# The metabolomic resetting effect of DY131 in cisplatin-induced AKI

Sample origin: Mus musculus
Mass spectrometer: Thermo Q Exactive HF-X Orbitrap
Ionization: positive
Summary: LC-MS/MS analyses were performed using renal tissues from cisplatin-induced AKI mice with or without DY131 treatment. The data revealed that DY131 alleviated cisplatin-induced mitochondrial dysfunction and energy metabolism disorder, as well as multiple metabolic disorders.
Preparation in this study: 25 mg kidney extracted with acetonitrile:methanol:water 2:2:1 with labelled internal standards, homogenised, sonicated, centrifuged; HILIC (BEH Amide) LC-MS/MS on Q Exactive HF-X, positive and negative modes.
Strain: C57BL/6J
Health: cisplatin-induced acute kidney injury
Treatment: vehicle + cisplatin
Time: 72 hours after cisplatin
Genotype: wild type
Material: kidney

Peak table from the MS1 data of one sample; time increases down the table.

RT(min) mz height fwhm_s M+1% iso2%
7.72 546.2 2.1e5 5 21 -
7.72 375.1 2.1e5 7 - -
7.72 341.0 2.0e5 5 - -
7.72 420.2 1.0e5 4 - -
7.72 528.2 8.4e4 6 - -
7.72 563.2 8.0e4 7 - -
7.72 465.1 7.3e4 7 - -
7.72 199.1 5.5e4 6 - -
7.72 493.1 4.7e4 23 - -
7.72 177.1 4.6e4 4 - -
7.72 268.1 4.4e4 7 - -
7.72 80.0 4.3e4 23 - -
7.72 159.1 3.3e4 22 - -
7.72 419.3 2.1e4 16 - -
7.72 210.2 2.1e4 31 - -
7.72 217.1 2.0e4 40 - -
7.72 221.1 2.0e4 13 - -
7.72 188.1 1.9e4 35 - -
7.72 216.1 1.9e4 7 - -
7.72 197.2 1.9e4 17 - -
7.73 204.1 3.2e5 8 - -
7.73 138.1 2.4e5 7 - -
7.73 282.1 2.2e5 5 - -
7.73 118.1 2.1e5 79 10 -
7.73 186.1 1.7e5 8 - -
7.73 511.1 1.6e5 4 - -
7.73 423.0 1.5e5 6 17 -
7.73 264.1 5.6e4 18 - -
7.73 441.1 2.3e4 5 - -
7.73 189.1 1.3e4 8 - -
7.75 212.0 3.4e5 4 - -
7.75 157.1 1.6e5 12 - -
7.75 300.1 8.4e4 4 - -
7.75 486.0 7.6e4 5 - -
7.75 398.1 6.0e4 4 - -
7.75 256.3 5.4e4 16 - -
7.75 192.0 5.1e4 10 - -
7.75 228.1 3.7e4 9 - -
7.75 273.1 2.1e4 8 - -
7.75 161.1 1.7e4 12 - -
7.75 454.1 1.6e4 10 - -
7.76 202.1 1.0e5 6 - -
7.76 209.2 5.3e4 17 - -
7.76 200.1 3.7e4 27 - -
7.76 210.0 3.1e4 14 - -
7.76 605.1 2.4e4 9 - -
7.76 842.1 2.3e4 4 - -
7.76 193.0 2.2e4 31 - -
7.78 405.0 3.0e5 7 11 8
7.78 584.1 9.6e4 8 - -
7.78 305.1 5.1e4 6 - -
7.78 589.0 3.3e4 6 - -
7.78 404.1 3.0e4 5 - -
7.78 218.1 2.1e4 10 - -
7.80 322.1 1.9e5 6 8 -
7.80 358.1 1.7e5 5 - -
7.80 371.0 1.3e5 6 - -
7.80 661.1 5.8e4 3 - -
7.80 304.1 3.7e4 5 - -
7.80 301.1 3.7e4 5 - -
7.80 387.0 2.8e4 4 - -
7.80 302.2 2.5e4 13 - -
7.80 343.1 2.3e4 11 - -
7.80 179.1 2.0e4 19 - -
7.80 257.1 1.7e4 5 - -
7.81 586.2 1.5e5 5 - -
7.81 502.1 2.7e4 8 - -
7.81 311.1 2.1e4 8 - -
7.81 257.3 1.8e4 8 - -
7.81 314.1 1.7e4 10 - -
7.83 447.1 2.0e5 4 - -
7.83 324.1 1.8e5 6 - -
7.83 315.1 5.8e4 8 - -
7.83 334.1 5.2e4 4 - -
7.83 236.1 4.6e4 24 - -
7.83 422.0 4.5e4 6 - -
7.83 428.1 4.3e4 6 - -
7.83 427.0 3.4e4 6 - -
7.83 328.2 3.1e4 29 - -
7.83 131.1 2.2e4 9 - -
7.83 293.1 2.1e4 8 - -
7.83 536.2 1.7e4 16 - -
7.84 456.8 1.1e5 5 - -
7.84 420.2 5.6e4 4 - -
7.84 457.3 4.3e4 6 - -
7.84 227.2 3.9e4 17 - -
7.84 93.0 1.8e4 10 - -
7.84 450.1 1.2e4 4 - -
7.86 270.1 3.3e5 4 - -
7.86 214.1 1.1e5 5 14 -
7.86 313.0 1.0e5 5 - -
7.86 230.1 6.3e4 4 - -
7.86 291.1 5.5e4 4 - -
7.86 249.1 5.0e4 5 - -
7.86 280.0 3.9e4 4 - -
7.86 213.1 3.1e4 5 - -
7.86 339.1 2.9e4 5 - -
7.86 231.1 1.9e4 4 - -
7.86 311.1 9.9e3 10 - -
7.87 284.1 3.5e5 6 10 -
7.87 341.0 1.6e5 4 - -
7.87 302.1 1.6e5 6 - -
7.87 212.2 4.6e4 17 - -
7.87 480.2 4.1e4 6 - -
7.87 263.1 3.3e4 5 - -
7.87 267.1 1.5e4 9 - -
7.89 654.1 5.9e4 4 - -
7.89 499.1 3.0e4 9 - -
7.91 486.1 1.3e5 4 - -
7.91 176.0 1.1e5 6 - -
7.91 469.1 5.9e4 4 - -
7.91 304.2 4.8e4 4 - -
7.92 663.1 4.8e4 6 - -
7.92 280.2 1.3e4 7 - -
7.94 398.1 4.5e4 5 - -
7.94 228.2 2.8e4 12 - -
7.94 303.0 2.6e4 12 - -
7.94 201.0 2.5e4 13 - -
7.94 317.0 2.4e4 14 - -
7.94 295.1 2.4e4 4 - -
7.94 373.9 2.3e4 8 - -
7.94 135.0 1.4e4 10 - -
7.95 192.0 3.2e5 5 - -
7.95 274.1 2.9e5 7 12 -
7.95 631.1 2.2e5 4 - -
7.95 288.3 1.9e5 18 - -
7.95 372.1 9.2e4 6 - -
7.95 163.1 5.5e4 9 - -
7.95 209.2 4.6e4 7 - -
7.95 390.1 3.7e4 8 - -
7.95 200.1 3.2e4 8 - -
7.95 653.1 3.0e4 5 - -
7.95 323.2 1.8e4 10 - -
7.95 189.0 1.3e4 12 - -
7.95 312.2 1.3e4 5 - -
7.97 305.1 1.7e5 5 - -
7.97 376.1 9.2e4 4 - -
7.97 427.1 4.9e4 4 - -
7.97 296.0 3.1e4 8 - -
7.97 419.3 2.7e4 25 - -
7.97 301.0 8.9e3 4 - -
7.99 242.0 2.0e5 5 - -
7.99 281.0 4.1e4 8 - -
7.99 219.0 4.1e4 23 - -
7.99 483.0 2.2e4 4 - -
8.00 478.1 6.6e4 4 - -
8.00 450.0 4.6e4 5 - -
8.00 679.1 2.2e4 4 - -
8.00 260.0 1.9e4 14 - -
8.02 291.1 3.7e5 4 - -
8.02 304.1 7.5e4 7 - -
8.02 253.1 6.8e4 7 - -
8.03 288.3 1.8e5 12 - -
8.03 380.1 1.4e5 4 - -
8.03 82.1 2.7e4 20 - -
8.03 219.1 2.4e4 11 - -
8.05 155.0 2.3e5 5 - -
8.05 260.1 1.9e5 6 - -
8.05 346.1 1.8e5 5 - -
8.05 299.1 1.4e5 5 - -
8.05 362.1 9.5e4 11 - -
8.05 214.1 7.4e4 5 15 -
8.05 159.1 6.5e4 14 - -
8.05 256.3 5.2e4 14 - -
8.05 569.1 3.1e4 5 - -
8.05 294.2 2.4e4 8 - -
8.05 332.1 2.3e4 6 - -
8.05 191.2 2.3e4 22 - -
8.05 318.2 1.7e4 6 - -
8.06 364.1 2.0e5 6 - -
8.06 387.1 2.0e5 7 15 -
8.06 327.1 8.5e4 4 - -
8.06 367.0 7.2e4 7 - -
8.06 377.1 4.9e4 5 - -
8.06 168.1 4.7e4 7 - -
8.06 183.1 3.6e4 7 - -
8.06 181.2 3.5e4 28 - -
8.06 151.1 2.3e4 60 - -
8.06 202.1 2.2e4 22 - -
8.06 546.0 1.9e4 7 - -
8.06 309.2 1.7e4 39 - -
8.06 242.2 1.7e4 10 - -
8.08 164.0 1.7e5 10 - -
8.08 249.1 1.2e5 6 - -
8.08 424.1 9.0e4 6 - -
8.08 220.0 7.2e4 7 - -
8.08 289.3 3.8e4 36 - -
8.08 470.2 3.0e4 5 - -
8.08 131.1 1.8e4 14 - -
8.08 311.2 1.5e4 18 - -
8.09 212.2 4.6e4 8 - -
8.09 244.0 3.1e4 8 - -
8.09 240.0 2.6e4 5 - -
8.09 423.0 2.2e4 8 - -
8.11 334.1 1.6e5 4 - -
8.11 335.1 1.5e5 8 - -
8.11 290.1 1.2e5 6 - -
8.11 300.0 1.6e4 12 - -
8.13 305.1 2.4e5 6 13 -
8.13 263.1 1.9e5 5 - -
8.13 321.1 9.9e4 7 - -
8.13 228.2 4.4e4 16 - -
8.13 320.1 4.4e4 7 - -
8.13 80.0 3.7e4 12 - -
8.13 445.1 3.0e4 9 - -
8.13 303.0 2.5e4 5 - -
8.13 628.1 2.4e4 7 - -
8.14 444.0 3.0e4 16 - -
8.14 856.1 2.6e4 6 - -
8.14 189.0 1.6e4 7 - -
8.16 292.1 2.5e5 4 - -
8.17 200.1 3.4e4 8 - -
8.17 339.1 2.3e4 9 - -
8.17 193.0 1.5e4 7 - -
8.19 256.3 5.6e4 8 - -
8.19 447.1 5.1e4 8 - -
8.19 337.1 4.4e4 19 - -
8.19 229.1 1.9e4 9 - -
8.19 210.1 1.4e4 6 - -
8.21 405.2 2.4e5 4 16 -
8.21 212.2 5.1e4 7 - -
8.22 425.0 1.5e5 7 38 -
8.22 443.0 6.5e4 7 - -
8.22 221.0 3.3e4 4 - -
8.24 370.1 2.8e5 7 - -
8.25 276.2 1.0e5 5 - -
8.25 198.1 7.4e4 14 - -
8.27 200.1 5.3e4 13 - -
8.28 99.0 2.4e5 12 - -
8.28 166.0 2.0e5 9 - -
8.28 140.0 1.5e5 11 - -
8.28 389.1 1.4e5 5 - -
8.28 441.0 6.9e4 18 - -
8.28 108.1 6.3e4 43 - -
8.30 184.8 2.6e5 8 - -
8.30 427.1 1.4e5 6 - -
8.30 366.1 7.4e4 9 - -
8.30 325.1 4.5e4 10 - -
8.30 155.1 3.8e4 89 - -
8.31 203.0 4.2e4 11 - -
8.33 338.1 3.9e5 5 - -
8.33 240.1 2.4e5 17 - -
8.33 207.1 6.6e4 10 - -
8.33 319.2 6.5e4 6 - -
8.34 405.0 2.2e5 3 - -
8.34 340.0 1.3e5 10 - -
8.34 399.1 1.2e5 14 - -
8.34 342.0 7.7e4 10 - -
8.34 224.1 3.6e4 10 - -
8.36 238.1 2.0e5 5 - -
8.36 264.0 1.6e5 11 - -
8.36 160.1 3.8e4 29 - -
8.38 378.0 2.5e5 5 - -
8.38 312.0 1.1e5 3 - -
8.38 187.1 4.5e4 52 - -
8.38 80.0 4.4e4 6 - -
8.41 337.1 5.8e4 18 - -
8.41 274.2 3.0e4 7 - -
8.41 280.2 2.8e4 22 - -
8.41 433.2 2.4e4 8 - -
8.42 256.3 4.5e4 42 - -
8.42 277.1 4.0e4 28 - -
8.42 259.0 3.8e4 7 - -
8.42 272.0 2.9e4 8 - -
8.44 165.0 1.8e5 63 - -
8.45 550.0 1.7e5 4 - -
8.45 508.0 1.0e5 5 - -
8.45 263.0 5.3e4 6 - -
8.45 212.2 4.7e4 27 - -
8.45 173.1 2.2e4 29 - -
8.45 414.2 2.2e4 9 - -
8.47 256.1 1.7e5 10 - -
8.47 708.3 4.4e4 4 - -
8.47 326.2 3.2e4 8 - -
8.47 190.1 2.5e4 23 - -
8.47 179.1 1.8e4 8 - -
8.48 254.0 1.1e5 6 - -
8.48 80.0 4.2e4 26 - -
8.48 200.1 3.0e4 6 - -
8.48 150.1 2.8e4 7 - -
8.48 309.2 1.7e4 18 - -
8.50 183.4 5.4e4 3 - -
8.52 276.2 1.4e5 6 - -
8.52 406.1 7.2e4 4 - -
8.52 425.0 6.2e4 7 - -
8.52 252.1 5.4e4 12 - -
8.52 306.1 1.2e4 7 - -
8.53 345.1 2.3e5 7 10 -
8.53 223.1 1.2e5 5 - -
8.53 379.0 6.5e4 4 - -
8.53 195.1 6.2e4 14 - -
8.53 204.1 5.2e4 11 - -
8.53 159.1 3.5e4 5 - -
8.53 211.1 2.0e4 23 - -
8.53 373.9 1.4e4 27 - -
8.55 556.1 2.8e4 4 - -
8.55 150.1 2.6e4 17 - -
8.55 292.0 2.4e4 16 - -
8.55 210.2 1.9e4 8 - -
8.56 464.1 1.6e5 4 - -
8.56 143.1 1.2e5 41 - -
8.58 391.1 3.5e4 5 - -
8.58 200.1 2.9e4 7 - -
8.58 103.1 1.8e4 9 - -
8.58 322.2 1.4e4 7 - -
8.59 566.0 1.3e5 4 - -
8.59 458.0 4.8e4 6 - -
8.59 412.1 2.1e4 4 - -
8.59 82.1 1.9e4 17 - -
8.59 134.1 1.4e4 22 - -
8.59 179.1 1.3e4 11 - -
8.59 521.0 1.0e4 9 - -
8.61 394.1 1.4e5 5 - -
8.61 159.0 4.1e4 5 - -
8.63 363.1 3.3e5 5 14 -
8.63 461.1 4.3e4 4 - -
8.63 479.1 2.4e4 4 - -
8.63 361.1 2.0e4 11 - -
8.63 198.1 1.3e4 17 - -
8.63 336.1 1.3e4 12 - -
8.63 354.1 1.0e4 8 - -
8.63 271.1 9.6e3 7 - -
8.64 219.0 4.4e4 82 - -
8.64 263.1 2.7e4 8 - -
8.64 284.2 2.5e4 67 - -
8.64 307.1 9.3e3 11 - -
8.66 288.3 1.9e5 17 - -
8.66 153.1 9.6e4 109 - -
8.66 154.1 3.7e4 35 - -
8.66 259.1 2.3e4 7 - -
8.66 258.7 2.0e4 7 - -
8.66 201.0 1.6e4 30 - -
8.67 115.1 4.2e4 40 - -
8.69 375.2 2.3e5 3 - -
8.69 326.2 1.9e4 5 - -
8.69 266.1 1.8e4 102 - -
8.69 276.1 1.5e4 7 - -
8.69 300.9 1.3e4 7 - -
8.71 133.1 1.4e5 14 - -
8.71 188.1 1.1e5 4 - -
8.71 285.1 9.1e4 14 - -
8.71 221.1 1.6e4 12 - -
8.71 294.2 1.2e4 14 - -
8.71 82.0 1.2e4 4 - -
8.72 205.2 1.8e5 20 - -
8.72 948.5 1.5e5 3 - -
8.72 948.2 1.3e5 4 50 -
8.72 948.7 1.3e5 4 - -
8.72 948.0 6.9e4 4 94 -
8.72 210.2 1.9e4 8 - -
8.74 279.1 1.2e4 12 - -
8.75 165.0 1.7e5 7 - -
8.75 145.1 2.2e4 29 - -
8.75 215.1 1.1e4 15 - -
8.77 484.3 2.9e5 4 27 -
8.77 225.2 7.4e4 6 - -
8.77 209.1 6.6e4 5 23 -
8.77 337.1 5.7e4 15 - -
8.77 159.1 4.0e4 12 - -
8.77 259.1 2.4e4 14 - -
8.77 213.1 2.2e4 24 - -
8.77 344.2 1.9e4 14 - -
8.77 254.1 1.7e4 18 - -
8.77 279.0 1.2e4 14 - -
8.79 664.8 2.5e5 5 27 -
8.79 288.3 2.1e5 12 - -
8.79 665.3 1.8e5 5 12 -
8.79 673.3 4.5e4 5 - -
8.79 673.8 3.5e4 6 - -
8.79 217.1 2.3e4 49 - -
8.79 265.1 1.8e4 20 - -
8.79 317.2 1.4e4 8 - -
8.79 82.1 1.1e4 4 - -
8.80 308.2 2.6e4 99 - -
8.80 325.2 2.5e4 23 - -
8.80 135.1 1.2e4 21 - -
8.82 508.0 1.2e4 6 - -
8.83 116.1 2.6e5 28 - -
8.83 158.1 1.1e5 12 - -
8.83 209.2 7.1e4 15 - -
8.83 279.7 4.0e4 9 - -
8.83 174.5 3.1e4 6 - -
8.83 311.2 1.6e4 22 - -
8.85 197.1 4.9e4 8 - -
8.85 289.3 3.6e4 38 - -
8.85 320.2 2.9e4 28 - -
8.85 297.2 1.1e4 9 - -
8.87 993.3 3.0e4 6 - -
8.87 119.1 1.7e4 36 - -
8.87 298.0 1.3e4 22 - -
8.88 191.1 1.9e5 9 6 -
8.88 260.0 2.3e4 25 - -
8.88 294.2 2.1e4 78 - -
8.88 179.1 1.8e4 25 - -
8.88 300.9 1.1e4 11 - -
8.90 165.0 1.9e5 16 - -
8.90 161.1 4.6e4 6 - -
8.90 103.1 1.5e4 7 - -
8.90 276.1 9.5e3 5 - -
8.91 301.2 7.8e4 4 - -
